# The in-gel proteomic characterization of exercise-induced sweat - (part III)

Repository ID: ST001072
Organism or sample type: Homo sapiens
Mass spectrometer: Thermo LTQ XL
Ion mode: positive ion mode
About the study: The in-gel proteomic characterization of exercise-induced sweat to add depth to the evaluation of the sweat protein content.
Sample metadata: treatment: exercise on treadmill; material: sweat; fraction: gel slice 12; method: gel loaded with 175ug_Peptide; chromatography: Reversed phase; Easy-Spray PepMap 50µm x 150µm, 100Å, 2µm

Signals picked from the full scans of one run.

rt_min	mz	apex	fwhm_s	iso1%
19.80	757.167	2.4e3	23	-
19.82	1158.000	2.8e3	21	-
19.82	385.914	1.7e3	13	-
19.82	488.885	1.4e3	13	-
19.84	884.395	2.5e3	39	-
19.88	402.964	1.7e3	17	-
19.92	870.858	4.3e3	26	-
19.92	881.848	2.3e3	17	-
19.92	475.004	2.0e3	13	-
19.96	509.875	2.7e3	30	-
19.96	361.026	2.6e3	31	-
20.05	835.183	3.3e3	66	-
20.10	432.896	1.5e3	20	-
20.18	405.210	1.6e3	25	-
20.20	350.877	2.6e3	76	-
20.20	510.823	1.7e3	16	-
20.22	1125.542	1.8e3	10	-
20.23	871.358	2.2e3	14	-
20.23	352.872	2.1e3	58	-
20.30	366.140	2.4e3	28	-
20.30	385.220	2.1e3	28	-
20.30	493.889	2.1e3	15	-
20.33	796.359	3.0e3	32	-
20.33	639.831	2.4e3	13	-
20.33	503.108	2.2e3	27	-
20.33	577.899	1.9e3	22	-
20.36	1521.964	2.9e3	15	-
20.47	509.875	3.0e3	29	-
20.52	706.803	2.2e3	53	-
20.60	513.315	4.2e3	29	-
20.60	419.995	1.5e3	19	-
20.60	582.805	1.5e3	17	-
20.63	478.264	2.0e3	14	-
20.63	498.828	1.5e3	15	-
20.66	802.372	2.2e3	18	-
20.69	925.397	2.2e3	19	-
20.72	605.227	3.5e3	64	-
20.72	581.277	2.5e3	67	-
20.75	775.343	3.0e3	16	-
20.75	362.853	1.9e3	47	-
20.77	1063.497	2.6e3	24	-
20.80	421.004	2.0e3	14	-
20.82	731.334	2.6e3	33	-
20.82	519.302	2.1e3	39	-
20.87	361.026	2.9e3	90	-
20.89	1125.427	2.7e3	12	-
20.89	475.003	2.0e3	14	-
20.93	575.259	3.1e3	11	-
20.93	789.423	2.9e3	12	-
20.93	612.814	2.5e3	22	-
20.93	696.847	2.2e3	38	-
20.95	924.393	6.0e3	91	-
20.95	682.870	1.6e3	11	-
20.98	1120.520	2.0e3	12	-
20.98	356.894	1.2e3	19	-
21.05	1126.430	3.0e3	15	-
21.05	925.395	2.6e3	26	-
21.05	494.850	2.1e3	23	-
21.05	385.220	1.5e3	25	-
21.06	430.854	2.2e3	36	-
21.07	470.874	3.2e3	28	-
21.07	477.917	2.3e3	27	-
21.12	373.900	2.5e3	80	-
21.12	588.837	2.0e3	23	-
21.24	520.286	1.6e3	11	-
21.25	370.883	3.2e3	90	-
21.29	352.872	1.5e3	77	-
21.32	503.108	3.1e3	151	-
21.36	858.481	5.6e3	31	-
21.36	1115.582	4.7e3	21	62
21.36	986.539	4.6e3	19	-
21.36	400.231	3.1e3	27	-
21.36	690.830	2.1e3	13	-
21.36	362.853	1.7e3	29	-
21.45	674.359	3.9e3	21	-
21.45	545.316	2.8e3	21	-
21.45	731.335	2.3e3	29	-
21.46	766.345	5.1e3	19	-
21.46	1278.646	4.1e3	29	-
21.46	769.353	3.5e3	30	-
21.46	774.833	2.8e3	14	-
21.46	946.374	2.8e3	18	-
21.59	1126.089	3.3e3	24	-
21.59	660.297	3.3e3	79	-
21.61	746.399	2.1e3	33	-
21.61	416.037	1.7e3	14	-
21.75	605.227	2.1e3	27	-
21.75	612.814	2.0e3	29	-
21.78	408.141	5.4e3	35	-
21.78	866.427	2.5e3	29	-
21.78	1087.505	2.2e3	15	-
21.81	440.870	2.5e3	73	-
21.88	462.231	1.6e3	12	-
21.88	374.854	1.4e3	26	-
21.90	402.247	1.7e3	15	-
21.92	886.363	2.2e3	39	-
21.97	419.995	2.8e3	33	-
22.01	518.222	3.3e3	80	-
22.01	796.360	2.0e3	8	-
22.12	885.360	4.7e3	158	-
22.12	358.890	1.9e3	12	-
22.12	564.275	1.6e3	23	-
22.15	589.260	3.7e3	131	-
22.15	1521.978	2.4e3	14	-
22.15	689.347	2.1e3	29	-
22.15	612.813	1.9e3	28	-
22.22	1278.647	2.1e3	22	-
22.22	660.297	1.6e3	24	-
22.23	1115.584	2.5e3	15	-
22.23	766.344	2.0e3	33	-
22.23	368.845	1.7e3	70	-
22.30	545.316	1.7e3	24	-
22.30	588.838	1.6e3	26	-
22.35	743.358	2.7e3	73	-
22.38	376.887	1.9e3	48	-
22.44	866.425	1.7e3	30	-
22.44	394.905	1.5e3	14	-
22.46	419.995	2.0e3	52	-
22.46	432.895	1.2e3	16	-
22.49	358.890	1.7e3	11	-
22.49	373.900	1.6e3	11	-
22.57	413.267	3.3e3	95	-
22.57	360.915	1.8e3	28	-
22.65	1107.546	6.0e3	25	44
22.65	621.304	4.4e3	103	-
22.65	605.338	4.2e3	98	-
22.65	745.385	4.0e3	33	-
22.65	374.215	3.2e3	51	-
22.65	616.341	2.6e3	61	-
22.80	534.277	4.6e3	53	-
22.80	387.163	3.2e3	121	-
22.80	742.349	2.8e3	77	-
22.80	1069.522	1.9e3	44	-
22.95	447.185	3.2e3	124	-
23.08	707.384	3.9e3	308	-
23.08	474.979	3.8e3	59	-
23.08	708.140	2.6e3	84	-
23.08	796.359	2.2e3	65	-
23.08	674.358	1.9e3	35	-
23.24	631.316	5.6e3	64	-
23.24	812.416	4.0e3	93	-
23.39	466.999	3.6e3	111	-
23.39	643.353	2.6e3	61	-
23.54	639.300	3.0e3	60	-
23.54	789.472	2.4e3	38	-
23.58	689.347	2.2e3	121	-
23.58	766.847	1.5e3	29	-
23.61	1197.551	2.4e3	137	-
23.74	858.444	4.9e3	134	-
23.74	745.396	4.4e3	93	-
23.74	379.162	3.7e3	33	-
23.74	445.018	2.7e3	138	-
23.74	992.467	2.4e3	38	-
23.87	1120.981	4.6e3	26	75
23.87	730.385	4.0e3	42	-
23.87	459.006	3.6e3	136	-
23.93	758.363	2.9e3	130	-
23.93	711.329	2.2e3	38	-
23.93	1365.644	1.9e3	46	-
24.09	759.352	2.3e3	65	-
24.09	374.854	2.0e3	65	-
24.17	807.400	3.3e3	69	-
24.20	421.059	6.0e3	55	-
24.20	543.325	2.6e3	131	-
24.20	925.396	2.3e3	146	-
24.20	488.981	2.2e3	76	-
24.26	352.872	2.6e3	125	-
24.32	350.009	4.5e3	118	-
24.32	502.970	2.3e3	116	-
24.32	404.189	1.7e3	43	-
24.40	769.367	5.5e3	77	-
24.40	444.045	5.2e3	155	-
24.40	724.117	2.2e3	25	-
24.50	1256.615	2.6e3	87	-
24.50	416.036	2.5e3	134	-
24.66	747.372	4.6e3	146	-
24.66	1251.532	3.9e3	71	126
24.66	436.002	2.3e3	81	-
24.66	358.889	2.0e3	56	-
24.81	1065.523	4.1e3	113	-
24.96	1327.892	4.8e3	35	-
25.09	1328.559	3.8e3	75	-
25.24	854.474	5.1e3	88	-
25.24	918.465	3.2e3	53	-
25.24	1335.217	3.2e3	70	-
25.24	419.995	2.3e3	78	-
25.24	374.854	2.1e3	62	-
25.39	822.442	5.9e3	45	38
25.39	501.232	5.0e3	113	-
25.39	907.434	3.6e3	62	-
25.39	888.451	3.5e3	53	-
25.39	654.394	3.5e3	49	-
25.39	874.386	2.8e3	62	-
25.39	535.265	2.5e3	91	-
25.39	357.177	2.4e3	221	-
25.54	440.250	2.7e3	88	-
25.69	587.942	2.2e3	87	-
25.69	1570.418	2.2e3	52	-
25.84	856.526	6.0e3	79	35
25.84	708.391	3.4e3	138	-
25.84	560.304	2.8e3	70	-
25.97	513.314	4.6e3	88	-
25.97	353.219	1.9e3	104	-
26.03	503.107	3.1e3	26	-
26.12	582.286	4.8e3	70	-
26.12	628.378	3.8e3	118	-
26.25	575.304	5.4e3	75	-
26.25	1121.985	2.6e3	61	-
26.25	623.231	2.3e3	77	-
26.25	426.272	2.3e3	39	-
26.25	702.319	2.2e3	78	-
26.25	374.854	1.5e3	72	-
26.41	1070.492	1.9e3	54	-
26.41	453.031	1.6e3	77	-
26.56	595.038	5.3e3	66	-
26.56	743.358	1.5e3	61	-
26.71	607.284	5.5e3	365	52
26.71	557.293	2.5e3	83	-
26.71	713.311	2.2e3	48	-
27.02	369.177	2.5e3	66	-
27.02	477.009	2.3e3	94	-
27.02	682.865	1.8e3	47	-
27.13	445.313	2.5e3	169	-
27.21	973.532	2.8e3	19	-
27.21	361.026	2.6e3	315	-
27.26	427.303	4.0e3	198	-
27.34	370.883	4.5e3	27	-
27.34	503.108	1.9e3	44	-
27.39	529.371	2.1e3	33	-
27.42	557.366	3.8e3	23	-
27.45	798.376	3.2e3	12	-
27.51	490.978	1.5e3	41	-
27.58	727.338	3.0e3	41	-
27.58	1589.669	2.8e3	19	-
27.73	965.487	4.8e3	84	-
27.73	401.240	4.8e3	60	-
27.73	518.261	4.7e3	31	-
27.73	1433.701	4.1e3	35	-
27.73	710.370	4.1e3	37	-
27.73	386.167	3.6e3	54	-
27.73	1247.601	3.0e3	44	-
27.88	369.178	1.7e3	50	-
28.04	628.342	5.0e3	37	-
28.19	1423.062	2.8e3	50	-
28.35	927.495	5.6e3	47	-
28.35	372.177	2.7e3	69	-
28.51	371.193	5.2e3	94	-
28.51	827.430	4.4e3	81	-
28.51	1369.831	1.9e3	47	-
28.66	1361.083	4.5e3	65	-
28.66	708.343	3.0e3	59	-
28.66	503.107	1.9e3	64	-
28.82	1367.077	3.1e3	49	-
28.98	1571.019	4.9e3	89	-
28.98	1367.829	2.3e3	59	-
28.98	1049.005	2.3e3	34	-
28.98	409.035	1.6e3	68	-
29.23	1014.584	5.3e3	16	-
29.27	1300.604	3.7e3	14	-
29.34	895.366	3.3e3	12	-
29.39	1186.757	4.3e3	22	-
29.41	1187.008	3.3e3	26	-
29.44	1571.220	2.6e3	41	-
29.47	897.447	3.0e3	37	-
29.49	1570.418	4.2e3	34	-
29.49	413.267	2.9e3	171	-
29.49	1371.571	2.4e3	22	-
29.49	477.009	1.7e3	12	-
29.52	400.985	4.7e3	17	-
29.57	361.026	3.4e3	214	-
29.57	1056.488	2.1e3	31	-
29.59	1199.763	2.4e3	7	-
29.59	758.453	2.4e3	11	-
29.61	722.366	4.8e3	19	-
29.61	503.108	3.2e3	40	-
29.62	1016.538	2.5e3	16	-
29.62	350.876	2.1e3	43	-
29.64	587.241	3.2e3	26	-
29.68	1030.556	2.3e3	12	-
29.68	475.004	2.3e3	8	-
29.70	766.368	1.5e3	25	-
29.81	367.144	1.5e3	33	-
29.92	1571.218	2.7e3	38	-
29.92	402.965	1.7e3	21	-
29.95	967.444	4.3e3	26	70
29.95	1521.996	2.8e3	42	-
29.95	580.285	2.6e3	19	-
30.04	1165.599	3.8e3	36	-
30.18	551.258	4.6e3	27	-
30.18	378.178	3.0e3	35	-
30.19	783.875	4.9e3	8	-
30.19	1187.008	3.9e3	24	-
30.19	1120.565	3.5e3	20	-
30.19	917.464	2.9e3	28	-
30.19	409.220	2.5e3	67	-
30.23	878.438	5.4e3	22	72
30.23	829.401	5.2e3	30	-
30.23	1285.578	2.7e3	34	-
30.23	523.262	2.6e3	28	-
30.24	858.931	5.3e3	23	87
30.28	565.260	4.6e3	126	-
30.28	1210.573	4.3e3	24	-
30.28	1186.756	2.8e3	8	-
30.28	587.242	2.7e3	58	-
30.28	427.303	2.5e3	39	-
30.28	477.009	2.3e3	41	-
30.28	1234.532	2.1e3	16	-
30.38	1031.600	4.6e3	17	88
30.38	352.872	2.6e3	38	-
30.38	430.088	2.3e3	18	-
30.41	437.215	1.8e3	25	-
30.44	432.257	4.2e3	28	-
30.44	664.342	2.4e3	30	-
30.44	383.302	2.1e3	25	-
30.48	531.325	4.4e3	22	-
30.48	659.384	3.0e3	20	-
30.48	637.306	3.0e3	73	-
30.54	1186.509	3.6e3	19	-
30.58	1571.220	3.8e3	8	-
30.60	1570.419	4.7e3	40	-
30.62	413.267	3.8e3	71	-
30.62	773.468	2.8e3	10	-
30.75	1184.018	3.9e3	28	120
30.75	1005.940	3.3e3	8	106
30.75	842.510	3.1e3	14	-
30.75	961.450	2.4e3	10	-
30.78	378.178	3.2e3	10	-
30.78	779.340	3.0e3	28	-
30.78	357.160	2.1e3	32	-
30.81	930.408	4.4e3	8	136
30.81	423.188	3.1e3	15	-
30.81	1268.567	2.7e3	7	-
30.84	661.380	2.1e3	16	-
30.84	477.009	1.6e3	12	-
30.87	427.303	5.6e3	39	-
30.87	503.108	2.5e3	79	-
30.90	1383.769	3.7e3	34	-
30.90	409.293	2.9e3	39	-
30.90	1170.531	2.2e3	23	-
30.93	645.368	3.8e3	20	-
30.93	1576.219	3.2e3	29	-
30.96	704.091	5.2e3	106	-
30.96	1382.767	5.0e3	24	89
30.96	834.758	4.3e3	11	-
30.96	416.214	2.6e3	32	-
31.04	1383.518	3.4e3	36	-
31.15	413.267	2.3e3	36	-
31.26	1133.451	4.9e3	26	-
31.26	1051.497	3.4e3	24	129
31.26	747.035	3.4e3	41	-
31.35	373.172	4.9e3	21	-
31.35	923.427	3.8e3	36	-
31.35	547.249	2.4e3	19	-
31.35	1163.411	2.3e3	19	-
31.35	520.240	1.8e3	23	-
31.44	376.899	4.6e3	31	-
31.44	833.416	4.6e3	27	-
31.44	1147.439	3.4e3	25	-
31.44	1172.557	2.3e3	18	-
31.56	1150.577	4.2e3	22	94
31.56	1570.219	3.9e3	43	-
31.56	706.107	2.9e3	13	-
31.65	1423.060	3.3e3	25	-
31.65	1093.555	3.1e3	23	73
31.65	1576.215	2.3e3	11	-
31.68	1367.578	3.9e3	16	-
31.71	409.036	3.1e3	86	-
31.81	1582.012	3.1e3	17	-
31.86	488.251	5.7e3	20	-
31.86	674.351	4.4e3	20	-
31.86	842.403	3.1e3	33	-
31.94	1050.485	5.0e3	23	-
32.07	1030.481	3.7e3	25	-
32.11	1082.003	2.4e3	25	-
32.13	699.440	4.1e3	7	-
32.13	1366.075	3.3e3	35	-
32.14	413.267	2.3e3	38	-
32.18	1521.834	2.4e3	44	-
32.29	1360.834	4.6e3	56	-
32.32	1360.332	6.0e3	56	-
32.32	1570.418	5.0e3	10	62
32.41	1521.626	1.5e3	31	-
32.47	1423.060	4.4e3	25	-
32.53	516.220	2.4e3	20	-
32.59	488.226	4.3e3	19	-
32.59	387.236	2.8e3	48	-
32.62	351.142	4.0e3	14	-
32.62	367.173	3.6e3	38	-
32.62	370.883	3.2e3	195	-
32.62	550.299	1.7e3	11	-
32.68	1257.652	3.4e3	20	-
32.68	1576.612	2.8e3	19	-
32.71	466.241	2.0e3	9	-
32.73	418.278	6.0e3	86	-
32.73	564.314	4.2e3	57	-
32.73	765.365	2.7e3	11	-
32.76	355.970	3.6e3	71	-
32.76	517.310	2.6e3	10	-
32.77	473.283	5.2e3	67	-
32.77	1360.079	4.6e3	100	-
